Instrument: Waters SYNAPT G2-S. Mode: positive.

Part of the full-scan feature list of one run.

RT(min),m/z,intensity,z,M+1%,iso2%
2.46,757.1983,1.8e3,-,-,-
2.46,380.0931,1.5e3,-,-,-
2.46,245.1600,1.4e3,-,-,-
2.46,136.9310,1.3e3,-,-,-
2.46,332.5813,1.2e3,-,-,-
2.46,423.0862,1.1e3,-,-,-
2.46,341.5879,9.3e2,-,-,-
2.46,156.0419,9.3e2,-,-,-
2.46,497.1247,8.4e2,-,-,-
2.46,388.0496,8.2e2,-,-,-
2.46,296.5712,6.9e2,-,-,-
2.46,466.0125,6.8e2,-,-,-
2.46,204.0577,6.7e2,-,-,-
2.46,164.9300,6.1e2,-,-,-
2.46,352.0872,5.7e2,-,-,-
2.46,167.9169,5.3e2,-,-,-
2.46,169.0974,5.2e2,-,-,-
2.46,215.9716,5.0e2,-,-,-
2.52,236.0774,7.1e3,-,-,-
2.52,291.1040,5.6e3,-,-,-
2.52,153.0657,4.9e3,-,-,-
2.52,439.0452,4.5e3,-,-,-
2.52,199.0580,2.4e3,-,-,-
2.52,178.0719,2.1e3,-,-,-
2.52,362.0890,1.3e3,-,-,-
2.52,173.0804,1.3e3,-,-,-
2.52,481.1498,1.1e3,-,-,-
2.52,386.0967,1.1e3,-,-,-
2.52,443.0425,9.9e2,-,-,-
2.52,256.0806,7.7e2,-,-,-
2.52,347.1548,4.7e2,-,-,-
2.57,248.9931,1.2e3,-,-,-
2.57,326.1307,5.3e2,-,-,-
2.57,210.0491,4.0e2,-,-,-
2.66,202.1069,3.6e3,-,-,-
2.66,191.0839,1.5e3,-,-,-
2.66,344.0468,1.3e3,-,-,-
2.66,315.1104,1.1e3,-,-,-
2.66,691.1521,7.4e2,-,-,-
2.66,195.9116,6.9e2,-,-,-
2.66,245.0887,6.0e2,-,-,-
2.66,444.2533,4.7e2,-,-,-
2.71,322.0645,3.9e3,-,-,-
2.71,329.0243,3.7e3,-,-,-
2.71,181.0094,2.1e3,-,-,-
2.71,633.1823,9.8e2,-,-,-
2.71,795.2357,6.5e2,-,-,-
2.71,381.2117,6.3e2,-,-,-
2.80,353.0394,3.1e3,-,-,-
2.80,236.9698,2.0e3,-,-,-
2.80,612.0586,1.7e3,-,-,-
2.80,321.9988,1.4e3,-,-,-
2.80,221.9821,8.0e2,-,-,-
2.80,504.5021,6.2e2,-,-,-
2.80,291.6978,4.6e2,-,-,-
2.86,311.0300,7.0e3,-,-,-
2.86,175.0014,6.5e3,-,-,-
2.86,603.1118,5.3e3,-,-,-
2.86,249.9776,4.8e3,-,-,-
2.86,327.5952,4.8e3,2,34,-
2.86,140.0681,4.4e3,-,-,-
2.86,174.9922,4.1e3,-,-,-
2.86,191.9724,3.6e3,-,-,-
2.86,673.0856,3.3e3,-,-,-
2.86,454.0404,3.3e3,-,-,-
2.86,156.0193,3.1e3,-,-,-
2.86,120.0193,2.9e3,-,-,-
2.86,525.1405,2.4e3,-,-,-
2.86,208.9751,2.2e3,-,-,-
2.86,742.2030,2.1e3,-,-,-
2.86,192.9804,1.9e3,-,-,-
2.86,250.9839,1.9e3,-,-,-
2.86,452.2477,1.7e3,-,-,-
2.86,643.0975,1.5e3,-,-,-
2.86,689.0592,1.4e3,-,-,-
2.86,233.0243,1.2e3,-,-,-
2.86,263.0746,1.1e3,-,-,-
2.86,261.9781,1.1e3,-,-,-
2.86,190.9644,1.0e3,-,-,-
2.86,396.0319,9.7e2,-,-,-
2.86,225.9780,8.9e2,-,-,-
2.86,364.0670,8.8e2,-,-,-
2.86,275.9948,8.8e2,-,-,-
2.86,205.0205,7.1e2,-,-,-
2.86,207.9674,6.7e2,-,-,-
2.86,369.0101,6.6e2,-,-,-
2.86,171.1494,3.6e2,-,-,-
2.94,135.0304,5.8e3,-,-,-
2.94,174.0387,2.5e3,-,-,-
2.94,323.0041,1.6e3,-,-,-
2.94,685.1768,7.4e2,-,-,-
3.00,532.1746,7.4e3,-,-,-
3.00,510.1928,5.0e3,1,31,-
3.00,460.1302,1.5e3,2,29,-
3.06,550.1589,5.1e3,-,-,-
3.06,203.0523,5.0e3,-,-,-
3.06,275.1092,4.5e3,-,-,-
3.06,347.0934,2.7e3,-,-,-
3.06,509.1451,2.3e3,-,-,-
3.06,833.2480,2.1e3,-,-,-
